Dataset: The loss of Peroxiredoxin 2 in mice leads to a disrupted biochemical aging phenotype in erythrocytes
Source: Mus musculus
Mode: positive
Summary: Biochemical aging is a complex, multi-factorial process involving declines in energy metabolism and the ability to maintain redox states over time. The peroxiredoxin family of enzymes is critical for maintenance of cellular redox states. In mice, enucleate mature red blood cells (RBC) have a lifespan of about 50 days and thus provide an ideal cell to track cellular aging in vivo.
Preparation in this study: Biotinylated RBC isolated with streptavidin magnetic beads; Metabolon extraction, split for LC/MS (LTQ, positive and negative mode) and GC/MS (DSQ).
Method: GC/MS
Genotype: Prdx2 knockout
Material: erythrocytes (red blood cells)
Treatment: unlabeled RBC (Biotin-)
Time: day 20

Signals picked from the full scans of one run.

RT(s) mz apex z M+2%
285 218.2 2.5e5 1 11
285 66.1 2.4e5 - -
285 94.0 2.3e5 - -
285 133.1 2.2e5 - -
285 191.1 1.9e5 - -
285 128.1 1.9e5 - -
285 131.0 1.7e5 - -
285 119.1 1.2e5 - -
285 132.0 1.0e5 - -
285 189.2 6.7e4 - -
285 144.6 6.4e4 - -
285 146.2 2.9e5 - -
285 131.2 1.7e5 - -
285 60.1 8.9e4 - -
285 52.2 7.2e4 - -
286 188.9 6.7e4 - -
286 68.1 2.3e5 - -
286 69.1 2.2e5 - -
286 96.1 2.0e5 - -
286 171.0 1.2e5 - -
288 205.9 7.3e4 - -
290 86.1 9.8e4 - -
291 66.2 1.0e5 - -
291 91.0 3.1e5 1 13
291 54.1 2.9e5 - -
291 70.1 2.8e5 - -
291 61.1 2.6e5 1 11
291 57.1 2.5e5 - -
291 89.0 2.3e5 - -
291 80.3 2.0e5 - -
291 107.0 1.6e5 - -
291 56.1 1.4e5 - -
291 58.2 1.2e5 - -
291 131.0 1.2e5 - -
291 79.1 1.1e5 - -
291 53.1 9.6e4 - -
291 84.1 7.9e4 - -
291 51.2 6.9e4 - -
291 76.1 2.9e5 - -
291 78.1 1.0e5 - -
291 90.1 8.5e4 - -
291 97.1 7.4e4 - -
291 116.9 6.5e4 - -
292 154.1 1.1e5 1 -
292 209.2 8.9e4 - -
292 169.3 8.5e4 - -
292 133.1 8.4e4 - -
292 355.2 6.4e4 - -
292 208.1 1.3e5 - -
292 116.0 8.3e4 - -
292 168.9 7.4e4 - -
292 206.2 7.9e4 - -
293 187.6 7.2e4 - -
293 190.2 6.4e4 - -
293 142.3 2.3e5 - -
293 56.1 2.0e5 - -
293 116.2 1.0e5 - -
293 202.3 6.6e4 - -
293 188.2 3.0e5 - -
293 59.1 2.8e5 - -
293 203.2 2.3e5 - -
293 141.9 8.0e4 - -
294 267.1 9.4e4 - -
295 281.1 1.8e5 1 -
295 193.2 7.5e4 - -
295 80.8 3.1e5 - -
295 131.0 2.9e5 - -
295 133.0 2.3e5 1 -
295 100.0 2.2e5 - -
295 205.2 2.1e5 - -
295 86.0 1.9e5 - -
295 87.1 1.7e5 - -
295 144.9 1.5e5 - -
295 117.0 1.4e5 - -
295 94.5 1.3e5 - -
295 206.3 1.3e5 - -
295 61.1 1.1e5 - -
295 66.8 8.5e4 - -
295 116.2 7.5e4 - -
295 115.1 7.1e4 - -
295 80.6 3.5e5 1 -
295 71.2 2.6e5 - -
295 86.2 2.5e5 - -
295 132.1 1.9e5 - -
295 55.1 9.8e4 - -
295 130.4 8.9e4 - -
295 84.1 7.8e4 - -
295 52.2 7.7e4 - -
295 119.2 7.6e4 - -
295 60.1 7.5e4 - -
295 94.0 7.4e4 - -
295 98.9 6.5e4 - -
296 221.1 6.5e4 - -
296 96.1 6.4e4 - -
297 100.3 8.4e4 - -
297 190.7 8.1e4 - -
298 355.1 8.2e4 - -
298 208.1 1.8e5 - -
298 70.0 8.7e4 - -
299 96.1 8.6e4 - -
